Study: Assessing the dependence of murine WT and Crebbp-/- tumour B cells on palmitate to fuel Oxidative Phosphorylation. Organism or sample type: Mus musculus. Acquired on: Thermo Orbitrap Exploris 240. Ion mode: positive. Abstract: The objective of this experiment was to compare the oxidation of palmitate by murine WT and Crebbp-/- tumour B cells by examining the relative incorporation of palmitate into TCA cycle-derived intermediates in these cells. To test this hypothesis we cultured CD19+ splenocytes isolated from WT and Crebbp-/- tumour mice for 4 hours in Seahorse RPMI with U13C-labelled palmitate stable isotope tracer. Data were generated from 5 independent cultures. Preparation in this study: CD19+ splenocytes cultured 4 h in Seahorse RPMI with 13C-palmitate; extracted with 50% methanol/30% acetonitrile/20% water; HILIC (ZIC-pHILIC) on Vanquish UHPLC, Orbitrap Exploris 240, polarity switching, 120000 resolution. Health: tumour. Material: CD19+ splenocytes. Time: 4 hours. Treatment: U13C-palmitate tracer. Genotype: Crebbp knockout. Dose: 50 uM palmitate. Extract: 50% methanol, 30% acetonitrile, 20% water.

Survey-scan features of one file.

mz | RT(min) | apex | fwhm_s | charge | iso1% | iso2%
475.143 | 6.18 | 6.1e4 | 12 | - | - | -
283.227 | 6.21 | 5.5e4 | 22 | - | - | -
656.253 | 6.22 | 4.1e5 | 99 | - | - | -
129.066 | 6.22 | 1.0e5 | 89 | - | - | -
327.008 | 6.22 | 8.1e4 | 15 | - | - | -
424.187 | 6.24 | 5.5e5 | 9 | - | - | -
212.090 | 6.24 | 5.4e5 | 16 | - | - | -
425.179 | 6.24 | 3.1e5 | 8 | 1 | 18 | -
292.036 | 6.24 | 2.7e5 | 14 | - | - | -
401.195 | 6.24 | 7.1e4 | 10 | - | - | -
340.619 | 6.24 | 5.4e4 | 13 | - | - | -
186.124 | 6.25 | 7.7e5 | 10 | - | - | -
315.159 | 6.25 | 5.9e5 | 8 | 1 | 11 | -
146.081 | 6.25 | 4.4e5 | 8 | - | - | -
323.175 | 6.25 | 3.0e5 | 9 | 1 | 18 | -
503.124 | 6.25 | 1.7e5 | 11 | 1 | 18 | 52
474.144 | 6.25 | 1.1e5 | 10 | - | - | -
486.281 | 6.25 | 6.9e4 | 7 | - | - | -
368.600 | 6.25 | 6.8e4 | 16 | - | - | -
314.179 | 6.25 | 5.5e4 | 33 | - | - | -
405.173 | 6.27 | 8.6e4 | 7 | - | - | -
294.134 | 6.27 | 6.2e4 | 26 | - | - | -
289.139 | 6.27 | 5.5e4 | 21 | - | - | -
168.113 | 6.27 | 5.4e4 | 45 | - | - | -
197.154 | 6.27 | 5.4e4 | 22 | - | - | -
328.202 | 6.27 | 5.4e4 | 25 | - | - | -
163.116 | 6.29 | 7.3e5 | 7 | - | - | -
147.092 | 6.29 | 5.4e5 | 74 | - | - | -
294.033 | 6.29 | 1.1e5 | 10 | - | - | -
318.170 | 6.29 | 6.5e4 | 11 | - | - | -
170.092 | 6.29 | 6.3e4 | 13 | - | - | -
226.180 | 6.29 | 6.1e4 | 40 | - | - | -
154.044 | 6.29 | 5.5e4 | 17 | - | - | -
343.006 | 6.30 | 8.0e4 | 7 | - | - | -
722.017 | 6.30 | 7.8e4 | 9 | - | - | -
714.029 | 6.30 | 6.6e4 | 6 | - | - | -
871.152 | 6.30 | 6.4e4 | 7 | - | - | -
262.144 | 6.30 | 6.0e4 | 26 | - | - | -
240.123 | 6.30 | 5.8e4 | 31 | - | - | -
212.071 | 6.30 | 5.4e4 | 71 | - | - | -
175.123 | 6.32 | 7.5e5 | 8 | - | - | -
122.081 | 6.32 | 4.9e5 | 4 | - | - | -
393.169 | 6.32 | 1.9e5 | 8 | 1 | 25 | -
434.039 | 6.32 | 1.1e5 | 45 | - | - | -
335.128 | 6.32 | 9.5e4 | 10 | - | - | -
345.003 | 6.32 | 5.5e4 | 15 | - | - | -
337.125 | 6.32 | 5.5e4 | 6 | - | - | -
229.122 | 6.33 | 1.4e5 | 8 | - | - | -
193.095 | 6.33 | 1.1e5 | 13 | - | - | -
316.069 | 6.33 | 7.0e4 | 28 | - | - | -
236.128 | 6.33 | 5.8e4 | 65 | - | - | -
123.100 | 6.33 | 5.7e4 | 66 | - | - | -
98.071 | 6.35 | 1.7e5 | 4 | - | - | -
85.076 | 6.35 | 6.7e4 | 26 | - | - | -
172.097 | 6.36 | 5.4e4 | 24 | - | - | -
212.079 | 6.38 | 7.5e4 | 16 | - | - | -
226.045 | 6.38 | 5.6e4 | 9 | - | - | -
212.088 | 6.39 | 5.9e5 | 23 | - | - | -
165.055 | 6.39 | 5.3e5 | 10 | 1 | 11 | -
333.169 | 6.39 | 4.9e5 | 10 | 1 | 15 | 6
136.076 | 6.41 | 1.7e5 | 10 | - | - | -
226.159 | 6.41 | 5.5e4 | 29 | - | - | -
147.044 | 6.41 | 5.5e4 | 12 | - | - | -
318.155 | 6.41 | 5.4e4 | 24 | - | - | -
112.087 | 6.42 | 9.5e5 | 4 | - | - | -
79.230 | 6.42 | 1.6e5 | 7 | - | - | -
212.088 | 6.45 | 5.4e5 | 19 | - | - | -
104.071 | 6.49 | 1.0e6 | 10 | - | - | -
175.123 | 6.49 | 7.0e5 | 12 | - | - | -
162.118 | 6.49 | 3.5e5 | 7 | - | - | -
79.008 | 6.49 | 2.2e5 | 7 | - | - | -
786.165 | 6.49 | 1.5e5 | 9 | 1 | 34 | -
163.110 | 6.50 | 3.5e5 | 8 | - | - | -
179.041 | 6.52 | 9.4e5 | 8 | - | - | -
79.452 | 6.52 | 2.5e5 | 7 | - | - | -
102.091 | 6.53 | 2.1e5 | 13 | - | - | -
877.070 | 6.53 | 9.0e4 | 12 | - | - | -
79.896 | 6.53 | 6.6e4 | 8 | - | - | -
610.056 | 6.53 | 6.0e4 | 18 | - | - | -
212.099 | 6.55 | 1.2e6 | 6 | - | - | -
186.124 | 6.55 | 7.9e5 | 9 | - | - | -
103.039 | 6.55 | 6.2e5 | 11 | - | - | -
162.108 | 6.55 | 5.7e5 | 6 | - | - | -
160.136 | 6.55 | 1.7e5 | 7 | - | - | -
78.786 | 6.55 | 1.5e5 | 7 | - | - | -
720.056 | 6.55 | 1.1e5 | 14 | - | - | -
162.140 | 6.55 | 1.0e5 | 9 | - | - | -
312.547 | 6.55 | 9.0e4 | 14 | - | - | -
392.052 | 6.55 | 8.3e4 | 13 | - | - | -
79.230 | 6.56 | 4.0e5 | 8 | - | - | -
79.008 | 6.56 | 3.5e5 | 5 | - | - | -
198.089 | 6.56 | 3.5e5 | 8 | - | - | -
874.074 | 6.56 | 2.1e5 | 19 | - | - | -
85.029 | 6.56 | 5.9e4 | 8 | - | - | -
474.553 | 6.56 | 5.4e4 | 6 | - | - | -
79.674 | 6.58 | 2.0e5 | 8 | - | - | -
420.551 | 6.58 | 1.8e5 | 11 | - | - | -
421.550 | 6.58 | 1.1e5 | 8 | - | - | -
156.984 | 6.58 | 7.6e4 | 38 | - | - | -
709.054 | 6.58 | 6.7e4 | 8 | - | - | -
101.060 | 6.59 | 2.3e5 | 10 | - | - | -
344.042 | 6.59 | 1.7e5 | 15 | - | - | -
395.048 | 6.59 | 1.6e5 | 10 | - | - | -
161.130 | 6.59 | 7.4e4 | 11 | - | - | -
416.557 | 6.59 | 6.8e4 | 12 | - | - | -
570.458 | 6.59 | 5.4e4 | 28 | - | - | -
146.118 | 6.61 | 1.3e6 | 9 | 1 | 7 | -
553.059 | 6.61 | 4.9e5 | 19 | - | - | -
289.041 | 6.61 | 2.4e5 | 13 | - | - | -
556.054 | 6.61 | 1.8e5 | 16 | - | - | -
609.057 | 6.61 | 1.7e5 | 13 | - | - | -
311.549 | 6.61 | 8.8e4 | 9 | - | - | -
183.035 | 6.61 | 7.7e4 | 7 | - | - | -
713.100 | 6.61 | 6.2e4 | 7 | - | - | -
80.037 | 6.61 | 5.8e4 | 90 | - | - | -
715.104 | 6.61 | 5.4e4 | 7 | - | - | -
287.044 | 6.62 | 7.7e5 | 13 | - | - | -
342.044 | 6.62 | 7.3e5 | 13 | - | - | -
721.055 | 6.62 | 6.6e5 | 13 | - | - | -
444.057 | 6.62 | 5.5e5 | 13 | - | - | -
181.038 | 6.62 | 5.0e5 | 13 | - | - | -
499.057 | 6.62 | 3.1e5 | 14 | - | - | -
658.067 | 6.62 | 2.7e5 | 12 | - | - | -
419.552 | 6.62 | 2.3e5 | 14 | - | - | -
550.063 | 6.62 | 2.0e5 | 19 | - | - | -
875.073 | 6.62 | 1.7e5 | 16 | 1 | 78 | -
442.060 | 6.62 | 1.5e5 | 10 | - | - | -
503.051 | 6.62 | 1.3e5 | 8 | - | - | -
232.044 | 6.62 | 1.0e5 | 11 | - | - | -
230.047 | 6.62 | 9.9e4 | 10 | - | - | -
389.057 | 6.62 | 9.8e4 | 16 | - | - | -
160.130 | 6.62 | 9.6e4 | 8 | - | - | -
870.080 | 6.62 | 9.3e4 | 8 | - | - | -
364.552 | 6.62 | 8.9e4 | 17 | - | - | -
471.557 | 6.62 | 8.8e4 | 14 | - | - | -
878.068 | 6.62 | 7.9e4 | 10 | - | - | -
715.023 | 6.62 | 6.4e4 | 6 | - | - | -
285.047 | 6.64 | 1.2e6 | 12 | - | - | -
707.076 | 6.64 | 1.0e6 | 13 | 1 | 6 | -
336.053 | 6.64 | 1.0e6 | 13 | - | - | -
283.050 | 6.64 | 6.7e5 | 13 | - | - | -
446.054 | 6.64 | 6.2e5 | 13 | 1 | 38 | 64
79.230 | 6.64 | 5.0e5 | 6 | - | - | -
552.060 | 6.64 | 4.3e5 | 18 | - | - | -
79.008 | 6.64 | 4.2e5 | 6 | - | - | -
79.452 | 6.64 | 4.0e5 | 9 | - | - | -
605.063 | 6.64 | 3.4e5 | 18 | 1 | 63 | 92
391.054 | 6.64 | 2.7e5 | 12 | - | - | -
660.064 | 6.64 | 2.5e5 | 13 | - | - | -
497.060 | 6.64 | 2.4e5 | 12 | - | - | -
418.554 | 6.64 | 2.3e5 | 12 | - | - | -
555.056 | 6.64 | 2.3e5 | 15 | - | - | -
662.061 | 6.64 | 2.3e5 | 7 | - | - | -
501.054 | 6.64 | 2.3e5 | 12 | - | - | -
78.786 | 6.64 | 2.1e5 | 6 | - | - | -
339.048 | 6.64 | 1.9e5 | 13 | - | - | -
723.053 | 6.64 | 1.8e5 | 13 | - | - | -
656.070 | 6.64 | 1.6e5 | 9 | - | - | -
450.048 | 6.64 | 1.2e5 | 15 | - | - | -
213.016 | 6.64 | 1.1e5 | 8 | - | - | -
232.118 | 6.64 | 1.1e5 | 37 | - | - | -
79.896 | 6.64 | 9.7e4 | 7 | - | - | -
495.064 | 6.64 | 8.9e4 | 12 | - | - | -
821.071 | 6.64 | 5.7e4 | 11 | - | - | -
230.043 | 6.64 | 5.6e4 | 8 | - | - | -
554.057 | 6.65 | 3.7e5 | 18 | - | - | -
445.055 | 6.65 | 2.9e5 | 13 | - | - | -
551.062 | 6.65 | 2.8e5 | 19 | - | - | -
79.674 | 6.65 | 2.3e5 | 6 | - | - | -
393.050 | 6.65 | 2.1e5 | 10 | - | - | -
417.555 | 6.65 | 1.4e5 | 8 | - | - | -
604.065 | 6.65 | 1.3e5 | 18 | - | - | -
603.066 | 6.65 | 1.2e5 | 14 | - | - | -
664.058 | 6.65 | 1.1e5 | 11 | - | - | -
871.079 | 6.65 | 1.1e5 | 18 | - | - | -
337.051 | 6.65 | 9.8e4 | 18 | - | - | -
182.190 | 6.65 | 9.2e4 | 18 | - | - | -
341.045 | 6.65 | 9.1e4 | 15 | - | - | -
472.555 | 6.65 | 8.6e4 | 20 | - | - | -
443.058 | 6.65 | 8.3e4 | 14 | - | - | -
365.550 | 6.65 | 8.1e4 | 12 | - | - | -
366.549 | 6.65 | 7.5e4 | 13 | - | - | -
470.558 | 6.65 | 5.8e4 | 17 | - | - | -
161.107 | 6.67 | 1.2e6 | 74 | - | - | -
873.075 | 6.67 | 2.1e5 | 21 | - | - | -
872.077 | 6.67 | 1.6e5 | 19 | - | - | -
310.550 | 6.67 | 8.9e4 | 11 | - | - | -
473.554 | 6.67 | 7.8e4 | 9 | - | - | -
85.076 | 6.70 | 6.2e4 | 15 | - | - | -
186.124 | 6.72 | 6.7e5 | 5 | - | - | -
166.053 | 6.72 | 2.3e5 | 9 | - | - | -
192.138 | 6.73 | 2.4e5 | 42 | - | - | -
716.026 | 6.73 | 1.2e5 | 7 | - | - | -
722.017 | 6.73 | 1.0e5 | 5 | - | - | -
434.039 | 6.73 | 1.0e5 | 19 | - | - | -
229.122 | 6.73 | 1.0e5 | 6 | - | - | -
343.006 | 6.73 | 8.0e4 | 5 | - | - | -
144.066 | 6.73 | 6.1e4 | 39 | - | - | -
194.085 | 6.75 | 1.1e6 | 22 | - | - | -
718.023 | 6.75 | 1.8e5 | 6 | - | - | -
720.020 | 6.75 | 1.3e5 | 9 | - | - | -
246.134 | 6.75 | 1.1e5 | 43 | - | - | -
294.033 | 6.75 | 1.1e5 | 13 | - | - | -
199.097 | 6.75 | 6.2e4 | 31 | - | - | -
337.125 | 6.75 | 5.5e4 | 7 | - | - | -
98.071 | 6.75 | 5.4e4 | 17 | - | - | -
212.088 | 6.76 | 6.6e5 | 24 | - | - | -
366.211 | 6.76 | 8.7e4 | 10 | - | - | -
349.995 | 6.76 | 6.3e4 | 9 | - | - | -
283.227 | 6.76 | 5.4e4 | 44 | - | - | -
292.036 | 6.78 | 3.0e5 | 12 | - | - | -
227.164 | 6.78 | 8.2e4 | 11 | - | - | -
351.991 | 6.78 | 5.5e4 | 10 | - | - | -
187.096 | 6.78 | 5.4e4 | 31 | - | - | -
230.102 | 6.78 | 5.4e4 | 16 | - | - | -
239.139 | 6.79 | 6.1e5 | 70 | - | - | -
323.175 | 6.79 | 2.5e5 | 10 | - | - | -
212.105 | 6.79 | 2.1e5 | 23 | - | - | -
247.058 | 6.79 | 1.5e5 | 10 | - | - | -
193.133 | 6.79 | 1.3e5 | 15 | - | - | -
368.600 | 6.79 | 6.8e4 | 8 | - | - | -
559.158 | 6.81 | 1.3e5 | 22 | - | - | -
212.055 | 6.81 | 6.6e4 | 13 | - | - | -
370.186 | 6.81 | 6.1e4 | 44 | - | - | -
201.112 | 6.81 | 6.0e4 | 69 | - | - | -
309.042 | 6.81 | 6.0e4 | 13 | - | - | -
475.143 | 6.81 | 5.8e4 | 19 | - | - | -
186.222 | 6.81 | 5.6e4 | 35 | - | - | -
580.687 | 6.81 | 5.5e4 | 11 | - | - | -
205.068 | 6.82 | 3.4e5 | 11 | - | - | -
247.129 | 6.82 | 1.8e5 | 8 | - | - | -
294.134 | 6.82 | 7.1e4 | 33 | - | - | -
316.069 | 6.82 | 5.7e4 | 40 | - | - | -
80.948 | 6.82 | 5.6e4 | 12 | - | - | -
212.077 | 6.82 | 5.5e4 | 18 | - | - | -
118.086 | 6.84 | 1.0e6 | 19 | - | - | -
257.150 | 6.84 | 4.7e5 | 497 | - | - | -
313.176 | 6.84 | 2.8e5 | 108 | - | - | -
336.181 | 6.84 | 1.4e5 | 28 | - | - | -
174.112 | 6.84 | 8.0e4 | 67 | - | - | -
344.091 | 6.84 | 5.8e4 | 8 | - | - | -
190.107 | 6.85 | 3.1e5 | 97 | - | - | -
222.113 | 6.85 | 2.6e5 | 155 | 1 | 17 | -
416.156 | 6.85 | 1.2e5 | 19 | - | - | -
520.130 | 6.85 | 8.9e4 | 15 | - | - | -
579.688 | 6.85 | 7.7e4 | 16 | - | - | -
202.107 | 6.85 | 6.5e4 | 94 | - | - | -
645.127 | 6.85 | 5.5e4 | 30 | - | - | -
333.169 | 6.87 | 2.2e5 | 29 | - | - | -
503.124 | 6.87 | 2.1e5 | 14 | - | - | -
505.120 | 6.87 | 1.1e5 | 11 | - | - | -
212.051 | 6.87 | 1.1e5 | 30 | - | - | -
434.167 | 6.87 | 1.0e5 | 6 | 1 | 40 | -
388.197 | 6.87 | 8.0e4 | 62 | - | - | -
275.135 | 6.87 | 7.4e4 | 9 | - | - | -
867.341 | 6.87 | 6.4e4 | 29 | - | - | -
175.108 | 6.87 | 5.4e4 | 32 | - | - | -
371.316 | 6.88 | 1.3e5 | 64 | - | - | -
474.144 | 6.88 | 1.2e5 | 13 | - | - | -
627.116 | 6.88 | 8.3e4 | 33 | - | - | -
421.233 | 6.88 | 6.3e4 | 37 | - | - | -
371.185 | 6.88 | 5.6e4 | 32 | - | - | -
208.133 | 6.90 | 6.1e4 | 43 | - | - | -
169.086 | 6.90 | 5.8e4 | 30 | - | - | -
186.124 | 6.92 | 7.4e5 | 7 | - | - | -
578.274 | 6.92 | 3.7e5 | 47 | - | - | -
212.052 | 6.92 | 1.4e5 | 19 | - | - | -
419.663 | 6.92 | 9.7e4 | 5 | - | - | -
243.134 | 6.92 | 6.4e4 | 66 | - | - | -
197.154 | 6.92 | 5.6e4 | 33 | - | - | -
180.087 | 6.93 | 1.0e5 | 15 | - | - | -
314.269 | 6.93 | 6.0e4 | 66 | - | - | -
421.200 | 6.93 | 5.5e4 | 22 | - | - | -
596.217 | 6.96 | 2.2e5 | 9 | 1 | 23 | -
187.108 | 6.96 | 2.0e5 | 69 | - | - | -
551.211 | 6.96 | 1.3e5 | 24 | 1 | 52 | -
212.113 | 6.96 | 7.1e4 | 35 | - | - | -
426.182 | 6.96 | 6.5e4 | 37 | - | - | -
326.160 | 6.96 | 5.7e4 | 45 | - | - | -
424.187 | 6.98 | 6.5e5 | 39 | - | - | -
402.144 | 6.98 | 1.5e5 | 23 | - | - | -
224.128 | 6.98 | 1.0e5 | 96 | - | - | -
245.150 | 6.98 | 8.7e4 | 67 | - | - | -
290.123 | 6.98 | 7.5e4 | 52 | - | - | -
172.097 | 6.98 | 6.8e4 | 71 | - | - | -
290.035 | 6.98 | 6.8e4 | 20 | - | - | -
382.201 | 6.99 | 4.8e5 | 35 | - | - | -
385.129 | 6.99 | 1.2e5 | 12 | - | - | -
285.148 | 6.99 | 6.7e4 | 43 | - | - | -
261.121 | 6.99 | 5.7e4 | 32 | - | - | -
461.130 | 6.99 | 5.6e4 | 17 | - | - | -
241.155 | 7.01 | 2.9e5 | 500 | - | - | -
128.082 | 7.01 | 2.0e5 | 92 | - | - | -
299.160 | 7.01 | 9.7e4 | 51 | - | - | -
340.619 | 7.01 | 8.6e4 | 25 | - | - | -
171.115 | 7.01 | 7.8e4 | 5 | - | - | -
617.220 | 7.02 | 1.1e5 | 12 | - | - | -
168.077 | 7.02 | 1.0e5 | 12 | - | - | -
186.124 | 7.04 | 7.6e5 | 6 | - | - | -
486.281 | 7.04 | 1.5e5 | 35 | - | - | -
579.278 | 7.04 | 1.1e5 | 32 | - | - | -
406.132 | 7.04 | 1.1e5 | 19 | - | - | -
256.059 | 7.04 | 9.2e4 | 24 | - | - | -
634.271 | 7.05 | 1.0e5 | 24 | - | - | -
275.091 | 7.05 | 1.0e5 | 27 | - | - | -
166.975 | 7.05 | 8.6e4 | 18 | - | - | -
258.153 | 7.05 | 7.7e4 | 35 | - | - | -
248.113 | 7.05 | 7.0e4 | 7 | - | - | -
291.069 | 7.07 | 1.2e5 | 26 | - | - | -
467.147 | 7.07 | 1.1e5 | 9 | - | - | -
384.150 | 7.07 | 5.6e4 | 16 | - | - | -
472.209 | 7.07 | 5.6e4 | 12 | - | - | -
425.179 | 7.09 | 3.8e5 | 38 | - | - | -
439.211 | 7.09 | 9.9e4 | 37 | - | - | -
212.034 | 7.09 | 7.2e4 | 21 | - | - | -
240.123 | 7.09 | 6.1e4 | 51 | - | - | -
195.138 | 7.09 | 5.8e4 | 66 | - | - | -
405.173 | 7.10 | 1.0e5 | 30 | - | - | -
317.154 | 7.10 | 9.2e4 | 43 | - | - | -
328.624 | 7.10 | 8.1e4 | 15 | - | - | -
434.669 | 7.10 | 7.3e4 | 28 | - | - | -
467.225 | 7.10 | 5.7e4 | 6 | - | - | -
102.055 | 7.12 | 4.4e5 | 4 | - | - | -
550.709 | 7.12 | 2.8e5 | 29 | - | - | -
370.234 | 7.12 | 1.1e5 | 75 | - | - | -
234.085 | 7.12 | 6.9e4 | 16 | - | - | -
255.232 | 7.12 | 5.7e4 | 43 | - | - | -
212.138 | 7.13 | 1.4e5 | 14 | - | - | -
547.700 | 7.13 | 1.2e5 | 12 | - | - | -
317.171 | 7.13 | 6.6e4 | 56 | - | - | -
212.127 | 7.13 | 5.7e4 | 9 | - | - | -
536.141 | 7.13 | 5.5e4 | 31 | - | - | -
656.253 | 7.15 | 9.2e5 | 32 | 1 | 27 | -
616.288 | 7.15 | 1.2e5 | 16 | 1 | 33 | -
401.195 | 7.15 | 8.8e4 | 45 | - | - | -
447.161 | 7.16 | 4.4e5 | 24 | - | - | -
445.667 | 7.16 | 2.0e5 | 28 | - | - | -
447.170 | 7.16 | 1.1e5 | 21 | - | - | -
438.179 | 7.16 | 5.9e4 | 26 | - | - | -
237.076 | 7.16 | 5.5e4 | 32 | - | - | -
175.133 | 7.16 | 5.5e4 | 41 | - | - | -
217.107 | 7.16 | 5.4e4 | 24 | - | - | -
461.139 | 7.18 | 3.2e5 | 24 | 1 | 21 | 22
474.162 | 7.18 | 1.7e5 | 15 | - | - | -
442.157 | 7.18 | 1.5e5 | 8 | 2 | 39 | -
375.117 | 7.18 | 1.5e5 | 9 | - | - | -
336.612 | 7.18 | 1.4e5 | 8 | - | - | -
425.188 | 7.18 | 1.0e5 | 38 | - | - | -
369.101 | 7.18 | 6.7e4 | 7 | - | - | -
308.197 | 7.18 | 6.6e4 | 11 | - | - | -
199.133 | 7.18 | 6.0e4 | 73 | - | - | -
102.055 | 7.19 | 8.5e5 | 8 | 1 | 4 | -
186.124 | 7.19 | 7.3e5 | 11 | - | - | -
74.060 | 7.19 | 6.3e5 | 11 | - | - | -
121.069 | 7.19 | 3.7e5 | 8 | - | - | -
405.200 | 7.19 | 3.4e5 | 34 | 1 | 23 | -
331.153 | 7.19 | 2.9e5 | 9 | 1 | 14 | -
241.130 | 7.19 | 1.2e5 | 9 | - | - | -
658.248 | 7.19 | 1.1e5 | 29 | - | - | -
164.029 | 7.19 | 9.0e4 | 8 | - | - | -
212.112 | 7.19 | 8.2e4 | 24 | - | - | -
548.202 | 7.19 | 7.4e4 | 14 | - | - | -
262.144 | 7.19 | 7.3e4 | 94 | - | - | -
564.210 | 7.19 | 6.4e4 | 9 | - | - | -
189.123 | 7.19 | 6.2e4 | 5 | - | - | -
363.192 | 7.19 | 6.2e4 | 5 | - | - | -
271.227 | 7.19 | 6.0e4 | 42 | - | - | -
125.071 | 7.19 | 5.9e4 | 31 | - | - | -
457.222 | 7.19 | 5.8e4 | 25 | - | - | -
234.071 | 7.19 | 5.7e4 | 12 | - | - | -
446.169 | 7.21 | 7.1e5 | 25 | - | - | -
146.118 | 7.21 | 5.1e5 | 5 | - | - | -
212.139 | 7.21 | 1.2e5 | 7 | - | - | -
551.708 | 7.21 | 1.0e5 | 19 | - | - | -
339.170 | 7.21 | 9.1e4 | 19 | - | - | -
427.154 | 7.21 | 9.0e4 | 27 | - | - | -
235.077 | 7.21 | 8.4e4 | 21 | - | - | -
502.276 | 7.21 | 7.8e4 | 10 | - | - | -
212.116 | 7.21 | 7.7e4 | 16 | - | - | -
290.598 | 7.21 | 7.5e4 | 8 | - | - | -
253.180 | 7.21 | 6.7e4 | 10 | - | - | -
290.072 | 7.21 | 5.9e4 | 12 | - | - | -
114.066 | 7.21 | 5.5e4 | 26 | - | - | -
250.051 | 7.23 | 1.1e6 | 29 | 1 | 10 | 9
339.621 | 7.23 | 6.0e5 | 35 | 2 | 28 | -
263.074 | 7.23 | 1.8e5 | 17 | - | - | -
487.279 | 7.23 | 1.5e5 | 7 | - | - | -
383.205 | 7.23 | 9.8e4 | 32 | - | - | -
193.095 | 7.23 | 9.2e4 | 21 | - | - | -
226.180 | 7.23 | 7.1e4 | 34 | - | - | -
414.141 | 7.23 | 6.6e4 | 12 | - | - | -
216.066 | 7.24 | 1.1e5 | 23 | - | - | -
236.150 | 7.24 | 7.2e4 | 11 | - | - | -
448.164 | 7.24 | 7.0e4 | 32 | - | - | -
117.102 | 7.24 | 6.9e4 | 20 | - | - | -
143.082 | 7.24 | 6.7e4 | 44 | - | - | -
302.139 | 7.24 | 5.8e4 | 42 | - | - | -
321.100 | 7.24 | 5.8e4 | 4 | - | - | -
223.116 | 7.24 | 5.7e4 | 17 | - | - | -
276.192 | 7.26 | 2.9e5 | 8 | - | - | -
